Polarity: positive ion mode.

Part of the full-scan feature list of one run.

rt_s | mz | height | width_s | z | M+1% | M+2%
954 | 712.606 | 6.6e1 | 5 | - | - | -
954 | 686.538 | 6.2e1 | 4 | - | - | -
954 | 644.470 | 6.0e1 | 4 | - | - | -
954 | 426.380 | 5.3e1 | 9 | - | - | -
955 | 526.517 | 1.5e2 | 13 | - | - | -
955 | 532.471 | 1.4e2 | 7 | - | - | -
955 | 495.452 | 1.4e2 | 13 | - | - | -
955 | 511.481 | 1.4e2 | 9 | - | - | -
955 | 530.448 | 1.3e2 | 11 | - | - | -
955 | 501.401 | 1.3e2 | 21 | - | - | -
955 | 437.369 | 1.2e2 | 36 | - | - | -
955 | 561.506 | 1.1e2 | 2 | - | - | -
955 | 453.401 | 1.1e2 | 3 | - | - | -
955 | 630.571 | 1.0e2 | 4 | - | - | -
955 | 420.339 | 4.9e1 | 4 | - | - | -
955 | 363.265 | 1.3e2 | 11 | - | - | -
955 | 584.486 | 1.2e2 | 6 | - | - | -
955 | 516.428 | 1.0e2 | 14 | - | - | -
955 | 684.586 | 9.6e1 | 6 | - | - | -
955 | 469.437 | 9.4e1 | 24 | - | - | -
955 | 672.523 | 7.0e1 | 4 | - | - | -
955 | 102.089 | 4.6e1 | 7 | - | - | -
955 | 630.456 | 4.5e1 | 6 | - | - | -
955 | 412.369 | 4.5e1 | 6 | - | - | -
955 | 597.589 | 4.5e1 | 6 | - | - | -
955 | 692.570 | 4.0e1 | 5 | - | - | -
956 | 533.466 | 1.6e2 | 12 | - | - | -
956 | 487.381 | 1.6e2 | 16 | - | - | -
956 | 577.539 | 1.3e2 | 9 | - | - | -
956 | 363.261 | 1.1e2 | 8 | - | - | -
956 | 470.452 | 9.8e1 | 21 | - | - | -
956 | 583.471 | 8.0e1 | 3 | - | - | -
956 | 626.553 | 7.7e1 | 3 | - | - | -
956 | 354.283 | 7.3e1 | 7 | - | - | -
956 | 554.446 | 7.3e1 | 5 | - | - | -
956 | 434.352 | 6.4e1 | 9 | - | - | -
956 | 368.296 | 4.6e1 | 4 | - | - | -
956 | 329.281 | 3.8e1 | 10 | - | - | -
956 | 142.989 | 3.7e1 | 7 | - | - | -
956 | 447.351 | 1.5e2 | 8 | - | - | -
956 | 568.559 | 1.5e2 | 7 | - | - | -
956 | 492.441 | 1.5e2 | 28 | - | - | -
956 | 557.455 | 1.4e2 | 9 | - | - | -
956 | 512.397 | 1.1e2 | 7 | - | - | -
956 | 636.608 | 1.0e2 | 6 | - | - | -
956 | 589.533 | 1.0e2 | 4 | - | - | -
956 | 617.463 | 8.2e1 | 5 | - | - | -
956 | 431.324 | 7.7e1 | 6 | - | - | -
956 | 397.335 | 7.4e1 | 6 | - | - | -
956 | 707.491 | 5.9e1 | 6 | - | - | -
956 | 732.564 | 5.1e1 | 6 | - | - | -
956 | 678.260 | 4.7e1 | 3 | - | - | -
956 | 719.562 | 4.1e1 | 4 | - | - | -
956 | 145.953 | 3.6e1 | 6 | - | - | -
956 | 774.584 | 3.6e1 | 3 | - | - | -
956 | 215.124 | 3.5e1 | 8 | - | - | -
957 | 467.416 | 1.4e2 | 7 | - | - | -
957 | 565.538 | 1.2e2 | 7 | - | - | -
957 | 379.295 | 1.0e2 | 6 | - | - | -
957 | 641.525 | 9.3e1 | 5 | - | - | -
957 | 645.550 | 9.2e1 | 10 | - | - | -
957 | 638.637 | 7.1e1 | 6 | - | - | -
957 | 355.283 | 6.9e1 | 3 | - | - | -
957 | 714.572 | 6.1e1 | 8 | - | - | -
957 | 726.629 | 5.4e1 | 5 | - | - | -
957 | 458.345 | 4.5e1 | 16 | - | - | -
957 | 430.325 | 3.5e1 | 8 | - | - | -
957 | 506.448 | 1.6e2 | 5 | - | - | -
957 | 526.523 | 1.5e2 | 5 | - | - | -
957 | 473.365 | 1.2e2 | 12 | - | - | -
957 | 555.548 | 7.8e1 | 4 | - | - | -
957 | 669.550 | 6.6e1 | 8 | - | - | -
958 | 604.562 | 1.6e2 | 23 | - | - | -
958 | 436.371 | 9.8e1 | 6 | - | - | -
958 | 540.427 | 9.5e1 | 4 | - | - | -
958 | 568.460 | 7.6e1 | 4 | - | - | -
958 | 338.337 | 6.5e1 | 18 | - | - | -
958 | 711.608 | 5.8e1 | 4 | - | - | -
958 | 417.303 | 4.9e1 | 7 | - | - | -
958 | 479.416 | 1.6e2 | 10 | - | - | -
958 | 439.375 | 1.1e2 | 4 | - | - | -
958 | 608.598 | 1.1e2 | 7 | - | - | -
958 | 442.331 | 3.4e1 | 8 | - | - | -
958 | 453.780 | 3.3e1 | 4 | - | - | -
959 | 512.406 | 1.4e2 | 10 | - | - | -
959 | 481.434 | 1.4e2 | 15 | - | - | -
959 | 421.342 | 1.2e2 | 45 | - | - | -
959 | 450.387 | 1.0e2 | 34 | - | - | -
959 | 511.390 | 9.1e1 | 7 | - | - | -
959 | 371.275 | 6.3e1 | 10 | - | - | -
959 | 431.332 | 6.1e1 | 9 | - | - | -
959 | 756.627 | 3.6e1 | 6 | - | - | -
959 | 587.495 | 1.4e2 | 5 | - | - | -
959 | 498.486 | 1.4e2 | 8 | - | - | -
959 | 515.418 | 1.3e2 | 14 | - | - | -
959 | 492.433 | 1.3e2 | 15 | - | - | -
959 | 594.577 | 1.3e2 | 4 | - | - | -
959 | 425.364 | 1.2e2 | 16 | - | - | -
959 | 613.505 | 1.2e2 | 10 | - | - | -
959 | 443.328 | 1.1e2 | 15 | - | - | -
959 | 684.574 | 9.3e1 | 3 | - | - | -
959 | 695.559 | 6.4e1 | 7 | - | - | -
959 | 683.556 | 5.6e1 | 4 | - | - | -
959 | 284.909 | 5.4e1 | 5 | - | - | -
959 | 514.521 | 5.0e1 | 4 | - | - | -
959 | 413.272 | 4.6e1 | 5 | - | - | -
959 | 282.270 | 4.3e1 | 3 | - | - | -
959 | 482.829 | 3.9e1 | 3 | - | - | -
959 | 384.336 | 3.8e1 | 4 | - | - | -
960 | 560.497 | 1.6e2 | 14 | - | - | -
960 | 599.496 | 1.2e2 | 4 | - | - | -
960 | 377.288 | 1.2e2 | 22 | - | - | -
960 | 511.490 | 1.1e2 | 4 | - | - | -
960 | 643.535 | 8.9e1 | 3 | - | - | -
960 | 685.559 | 7.6e1 | 8 | - | - | -
960 | 500.397 | 7.5e1 | 6 | - | - | -
960 | 667.533 | 6.1e1 | 6 | - | - | -
960 | 392.310 | 5.2e1 | 5 | - | - | -
960 | 412.371 | 4.9e1 | 3 | - | - | -
960 | 483.451 | 1.2e2 | 7 | - | - | -
960 | 585.493 | 1.2e2 | 5 | - | - | -
960 | 354.281 | 6.7e1 | 4 | - | - | -
960 | 644.595 | 6.6e1 | 7 | - | - | -
960 | 352.298 | 6.5e1 | 11 | - | - | -
960 | 351.263 | 6.2e1 | 13 | - | - | -
960 | 313.231 | 5.9e1 | 12 | - | - | -
960 | 217.102 | 5.1e1 | 18 | - | - | -
960 | 569.577 | 4.8e1 | 4 | - | - | -
960 | 690.672 | 4.4e1 | 3 | - | - | -
961 | 579.544 | 1.3e2 | 7 | - | - | -
961 | 544.461 | 1.2e2 | 9 | - | - | -
961 | 625.528 | 8.6e1 | 7 | - | - | -
961 | 486.382 | 6.7e1 | 5 | - | - | -
961 | 351.271 | 6.5e1 | 6 | - | - | -
961 | 591.553 | 1.3e2 | 9 | - | - | -
961 | 558.481 | 1.3e2 | 15 | - | - | -
961 | 450.380 | 1.0e2 | 7 | - | - | -
961 | 595.488 | 8.3e1 | 4 | - | - | -
961 | 539.421 | 7.5e1 | 6 | - | - | -
961 | 431.324 | 6.7e1 | 6 | - | - | -
961 | 542.555 | 5.2e1 | 8 | - | - | -
961 | 458.354 | 4.8e1 | 6 | - | - | -
961 | 705.528 | 4.1e1 | 7 | - | - | -
962 | 584.497 | 1.4e2 | 5 | - | - | -
962 | 353.280 | 9.9e1 | 8 | - | - | -
962 | 626.563 | 8.6e1 | 5 | - | - | -
962 | 746.550 | 8.2e1 | 3 | - | - | -
962 | 355.289 | 7.2e1 | 6 | - | - | -
962 | 687.535 | 6.2e1 | 5 | - | - | -
962 | 663.620 | 6.1e1 | 5 | - | - | -
962 | 336.290 | 5.7e1 | 9 | - | - | -
962 | 368.300 | 5.4e1 | 11 | - | - | -
962 | 420.338 | 4.4e1 | 5 | - | - | -
962 | 601.501 | 1.5e2 | 10 | - | - | -
962 | 606.573 | 1.5e2 | 12 | - | - | -
962 | 480.434 | 1.4e2 | 10 | - | - | -
962 | 616.458 | 9.9e1 | 9 | - | - | -
962 | 627.522 | 8.3e1 | 6 | - | - | -
962 | 472.363 | 6.1e1 | 8 | - | - | -
962 | 709.592 | 5.5e1 | 3 | - | - | -
962 | 486.485 | 4.6e1 | 7 | - | - | -
963 | 559.472 | 1.6e2 | 10 | - | - | -
963 | 545.461 | 1.5e2 | 18 | - | - | -
963 | 438.374 | 1.5e2 | 22 | - | - | -
963 | 437.361 | 1.4e2 | 10 | - | - | -
963 | 518.446 | 1.4e2 | 41 | - | - | -
963 | 504.432 | 1.3e2 | 13 | - | - | -
963 | 498.492 | 1.2e2 | 6 | - | - | -
963 | 633.544 | 1.2e2 | 6 | - | - | -
963 | 501.404 | 1.2e2 | 6 | - | - | -
963 | 541.430 | 1.1e2 | 6 | - | - | -
963 | 365.281 | 1.1e2 | 33 | - | - | -
963 | 589.533 | 1.0e2 | 5 | - | - | -
963 | 422.354 | 8.7e1 | 19 | - | - | -
963 | 474.381 | 8.7e1 | 20 | - | - | -
963 | 285.293 | 8.3e1 | 9 | - | - | -
963 | 484.477 | 8.1e1 | 12 | - | - | -
963 | 429.308 | 6.9e1 | 7 | - | - | -
963 | 223.985 | 6.8e1 | 29 | - | - | -
963 | 375.268 | 6.6e1 | 19 | - | - | -
963 | 686.532 | 6.4e1 | 4 | - | - | -
963 | 434.350 | 5.9e1 | 5 | - | - | -
963 | 718.530 | 5.1e1 | 7 | - | - | -
963 | 528.542 | 5.0e1 | 3 | - | - | -
963 | 672.637 | 4.3e1 | 6 | - | - | -
963 | 378.292 | 4.1e1 | 8 | - | - | -
963 | 432.343 | 4.1e1 | 6 | - | - | -
963 | 565.532 | 1.5e2 | 6 | - | - | -
963 | 424.360 | 1.4e2 | 32 | - | - | -
963 | 490.408 | 1.2e2 | 6 | - | - | -
963 | 530.440 | 1.2e2 | 8 | - | - | -
963 | 353.283 | 1.0e2 | 27 | - | - | -
963 | 636.630 | 9.1e1 | 5 | - | - | -
963 | 657.546 | 9.0e1 | 11 | - | - | -
963 | 698.591 | 8.7e1 | 9 | - | - | -
963 | 354.287 | 6.4e1 | 2 | - | - | -
963 | 790.580 | 5.9e1 | 6 | - | - | -
963 | 149.022 | 5.5e1 | 35 | - | - | -
963 | 282.274 | 3.9e1 | 12 | - | - | -
963 | 312.316 | 3.3e1 | 4 | - | - | -
